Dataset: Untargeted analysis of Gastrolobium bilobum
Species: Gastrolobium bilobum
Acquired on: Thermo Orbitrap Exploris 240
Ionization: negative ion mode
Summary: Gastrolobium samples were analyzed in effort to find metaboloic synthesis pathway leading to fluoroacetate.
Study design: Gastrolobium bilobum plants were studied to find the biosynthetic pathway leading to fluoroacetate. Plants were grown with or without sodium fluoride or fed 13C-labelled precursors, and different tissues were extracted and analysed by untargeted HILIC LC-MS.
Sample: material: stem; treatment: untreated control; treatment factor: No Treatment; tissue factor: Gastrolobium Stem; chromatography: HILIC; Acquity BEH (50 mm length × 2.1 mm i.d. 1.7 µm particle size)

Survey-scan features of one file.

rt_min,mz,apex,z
1.27,68.9958,1.4e5,-
1.27,102.9488,1.4e5,-
1.27,321.9035,4.8e4,-
1.28,336.0937,9.7e4,-
1.28,380.0835,6.2e4,-
1.28,387.1339,6.1e4,-
1.28,437.1240,1.0e5,-
1.28,146.9234,9.3e4,-
1.28,411.0551,5.7e4,-
1.28,224.0047,5.0e4,-
1.28,475.1454,5.0e4,-
1.28,427.1623,5.0e4,-
1.28,272.0259,4.9e4,-
1.28,307.8561,5.4e4,-
1.28,318.7373,5.2e4,-
1.29,103.0037,5.3e5,-
1.29,410.0516,2.9e5,-
1.29,345.9866,5.7e4,-
1.29,448.1543,4.9e4,-
1.29,417.1533,1.2e5,-
1.29,80.0016,4.8e4,-
1.29,444.1723,4.0e5,1
1.29,427.1819,2.8e5,1
1.29,450.1982,1.7e5,-
1.29,433.2081,1.4e5,-
1.29,499.2031,1.0e5,-
1.29,465.1442,8.0e4,-
1.29,453.1350,5.5e4,-
1.29,261.9420,4.6e4,-
1.30,362.8747,1.6e5,-
1.30,242.8921,1.4e5,-
1.30,216.9441,5.0e5,1
1.30,350.0730,4.8e5,1
1.30,59.0138,2.5e5,-
1.30,233.9358,1.6e5,-
1.30,73.0295,1.5e5,-
1.30,269.9110,1.1e5,-
1.30,519.1720,9.6e4,-
1.30,257.9473,9.6e4,-
1.30,291.0357,8.7e4,-
